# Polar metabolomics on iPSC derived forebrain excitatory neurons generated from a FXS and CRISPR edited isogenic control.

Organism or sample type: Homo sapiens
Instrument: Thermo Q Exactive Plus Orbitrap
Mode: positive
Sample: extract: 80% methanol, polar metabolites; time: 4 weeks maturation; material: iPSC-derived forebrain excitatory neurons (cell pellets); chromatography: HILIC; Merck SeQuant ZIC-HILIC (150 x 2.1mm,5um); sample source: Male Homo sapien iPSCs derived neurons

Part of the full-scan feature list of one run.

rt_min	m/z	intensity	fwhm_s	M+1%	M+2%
6.34	149.082	1.1e5	53	-	-
6.34	160.060	1.0e5	16	-	-
6.34	186.944	6.9e4	13	-	-
6.34	124.041	6.8e4	32	-	-
6.34	165.102	5.7e4	38	-	-
6.34	244.059	4.7e4	17	-	-
6.34	252.025	4.6e4	10	-	-
6.34	182.081	4.6e4	12	-	-
6.34	162.929	4.5e4	13	-	-
6.34	82.014	3.7e4	17	-	-
6.34	105.070	3.6e4	10	-	-
6.34	104.110	3.4e4	10	-	-
6.36	231.097	2.7e5	16	-	-
6.36	212.033	1.1e5	16	-	-
6.36	222.112	1.1e5	32	-	-
6.36	148.087	9.9e4	52	-	-
6.36	157.988	8.8e4	48	-	-
6.36	144.927	8.6e4	35	-	-
6.36	125.038	7.4e4	36	-	-
6.36	117.066	6.8e4	52	-	-
6.36	137.071	6.4e4	43	-	-
6.36	165.113	5.1e4	25	-	-
6.36	156.981	4.9e4	13	-	-
6.36	168.946	4.3e4	12	-	-
6.36	153.077	4.3e4	30	-	-
6.36	268.104	3.8e4	39	-	-
6.36	163.075	3.7e4	10	-	-
6.36	316.188	3.2e4	15	-	-
6.39	101.071	1.5e5	62	-	-
6.39	220.133	1.2e5	53	-	-
6.39	202.922	7.6e4	13	-	-
6.39	216.123	3.7e4	16	-	-
6.41	113.071	3.7e5	56	-	-
6.41	125.071	3.3e5	25	-	-
6.41	225.131	3.1e5	102	-	-
6.41	146.980	2.4e5	43	-	-
6.41	126.066	1.9e5	48	-	-
6.41	137.065	1.7e5	32	-	-
6.41	114.066	1.4e5	45	-	-
6.41	151.098	1.3e5	52	-	-
6.41	220.040	1.3e5	16	-	-
6.41	240.180	1.2e5	49	-	-
6.41	179.093	1.2e5	43	-	-
6.41	170.065	9.7e4	22	-	-
6.41	151.087	8.8e4	49	-	-
6.41	99.075	6.0e4	22	-	-
6.41	166.975	5.8e4	20	-	-
6.41	135.067	5.4e4	16	-	-
6.41	393.297	4.4e4	22	-	-
6.41	75.056	4.2e4	22	-	-
6.41	150.128	4.2e4	16	-	-
6.41	162.103	3.7e4	23	-	-
6.41	187.144	3.3e4	13	-	-
6.41	164.128	3.2e4	10	-	-
6.43	115.123	3.9e5	42	-	-
6.43	147.076	1.2e5	17	-	-
6.43	187.108	1.2e5	25	-	-
6.43	227.086	9.0e4	19	-	-
6.43	128.082	8.9e4	46	-	-
6.43	165.077	5.6e4	42	-	-
6.43	236.149	5.3e4	15	-	-
6.43	250.093	5.2e4	33	-	-
6.43	254.175	3.7e4	22	-	-
6.46	152.057	2.3e5	17	-	-
6.46	174.039	2.0e5	13	-	-
6.46	164.930	8.1e4	26	-	-
6.46	284.197	5.3e4	32	-	-
6.46	423.182	3.9e4	17	-	-
6.46	156.138	3.5e4	13	-	-
6.48	148.097	1.9e5	53	-	-
6.48	138.091	5.8e4	42	-	-
6.48	236.164	5.5e4	30	-	-
6.48	236.128	4.3e4	14	-	-
6.48	288.191	3.8e4	16	-	-
6.48	90.055	3.2e4	10	-	-
6.51	202.043	1.4e5	16	-	-
6.51	189.123	1.3e5	23	-	-
6.51	134.081	1.2e5	17	-	-
6.51	221.074	9.5e4	10	-	-
6.51	229.118	9.4e4	13	-	-
6.51	237.052	9.1e4	16	-	-
6.51	198.124	6.5e4	28	-	-
6.51	128.047	6.2e4	14	-	-
6.51	260.113	5.4e4	17	-	-
6.51	181.097	4.8e4	42	-	-
6.51	166.123	4.3e4	30	-	-
6.51	212.139	3.7e4	16	-	-
6.53	125.082	1.3e5	59	-	-
6.53	169.072	1.0e5	26	-	-
6.53	319.109	5.5e4	9	-	-
6.53	252.144	5.1e4	30	-	-
6.53	245.161	5.0e4	9	-	-
6.53	225.196	4.0e4	14	-	-
6.55	122.071	3.6e5	22	-	-
6.55	212.084	1.4e5	22	-	-
6.55	212.086	1.0e5	17	-	-
6.55	126.091	9.1e4	14	-	-
6.55	96.045	7.7e4	45	-	-
6.55	285.147	7.0e4	7	-	-
6.55	228.123	6.6e4	22	-	-
6.55	488.394	6.4e4	7	-	-
6.55	150.066	6.2e4	48	-	-
6.55	178.108	5.9e4	22	-	-
6.55	169.108	4.3e4	33	-	-
6.55	178.072	4.1e4	20	-	-
6.58	222.116	2.8e5	14	-	-
6.58	734.569	1.4e5	17	43	-
6.58	291.085	1.4e5	12	-	-
6.58	212.106	1.3e5	20	-	-
6.58	336.120	1.3e5	13	-	-
6.58	374.213	1.1e5	10	-	-
6.58	217.118	1.0e5	19	-	-
6.58	259.190	8.4e4	41	-	-
6.58	418.177	7.5e4	13	-	-
6.58	288.203	7.2e4	19	-	-
6.58	396.195	6.0e4	10	-	-
6.58	762.599	5.9e4	14	-	-
6.58	212.109	5.5e4	12	-	-
6.58	182.118	4.9e4	23	-	-
6.58	341.103	4.9e4	10	-	-
6.58	140.071	4.7e4	38	-	-
6.58	124.059	4.0e4	12	-	-
6.60	298.161	1.6e5	12	-	-
6.60	238.086	1.5e5	14	-	-
6.60	301.111	1.5e5	13	-	-
6.60	470.143	1.1e5	12	-	-
6.60	760.583	1.1e5	14	50	-
6.60	200.184	1.1e5	56	-	-
6.60	195.088	1.0e5	16	-	-
6.60	365.207	9.0e4	53	-	-
6.60	201.160	8.4e4	16	-	-
6.60	164.082	7.4e4	46	-	-
6.60	434.155	7.4e4	10	-	-
6.60	373.138	7.3e4	14	-	-
6.60	160.108	7.2e4	9	-	-
6.60	166.134	6.7e4	16	-	-
6.60	190.144	5.4e4	12	-	-
6.60	220.097	5.0e4	30	-	-
6.60	156.981	4.6e4	12	-	-
6.60	269.211	4.3e4	20	-	-
6.63	159.113	4.1e5	20	-	-
6.63	119.084	3.2e5	14	-	-
6.63	314.138	2.5e5	10	-	-
6.63	356.217	2.0e5	13	-	-
6.63	261.144	1.5e5	16	-	-
6.63	320.143	1.3e5	12	-	-
6.63	313.066	1.2e5	10	-	-
6.63	500.296	1.1e5	13	-	-
6.63	278.123	9.4e4	25	-	-
6.63	383.217	8.9e4	48	-	-
6.63	256.097	8.8e4	6	-	-
6.63	89.108	6.7e4	42	-	-
6.63	154.134	5.9e4	17	-	-
6.63	232.118	5.7e4	35	-	-
6.63	82.066	5.2e4	13	-	-
6.63	293.080	5.1e4	12	-	-
6.63	224.113	4.4e4	17	-	-
6.65	118.074	1.8e5	7	-	-
6.65	118.095	1.2e5	14	-	-
6.65	313.175	1.0e5	48	-	-
6.65	175.079	7.8e4	16	-	-
6.65	256.059	7.0e4	19	-	-
6.65	166.072	5.2e4	14	-	-
6.65	190.071	4.6e4	10	-	-
6.67	118.045	1.1e5	16	-	-
6.67	308.134	9.4e4	14	-	-
6.67	400.244	9.2e4	41	-	-
6.67	196.064	6.0e4	12	-	-
6.67	130.098	5.8e4	28	-	-
6.67	239.149	5.2e4	29	-	-
6.67	147.055	5.1e4	36	-	-
6.70	188.092	2.6e5	12	-	-
6.70	146.081	1.5e5	53	-	-
6.70	312.123	1.3e5	9	-	-
6.70	271.129	9.8e4	16	-	-
6.72	194.102	1.4e5	13	-	-
6.75	306.080	2.0e5	19	-	-
6.75	182.092	9.9e4	10	-	-
6.75	91.095	7.7e4	12	-	-
6.77	96.081	1.8e5	35	-	-
6.77	116.062	1.8e5	7	-	-
6.77	174.128	1.5e5	126	-	-
6.77	172.133	1.2e5	26	-	-
6.79	116.093	1.8e5	20	-	-
6.82	251.054	1.4e5	32	-	-
6.84	98.060	4.3e5	17	-	-
6.84	235.080	3.9e5	49	-	-
6.84	70.068	2.9e5	9	-	-
6.84	406.126	2.8e5	14	-	-
6.84	236.072	2.6e5	22	-	-
6.84	371.122	2.3e5	20	-	-
6.84	428.108	1.6e5	6	-	-
6.84	193.095	1.2e5	22	-	-
6.84	337.072	9.6e4	11	-	-
6.87	80.050	4.6e5	27	-	-
6.87	390.148	4.0e5	13	29	-
6.87	269.080	3.3e5	11	-	-
6.87	309.035	2.9e5	13	-	-
6.87	240.588	2.4e5	17	-	-
6.87	294.130	2.2e5	14	-	-
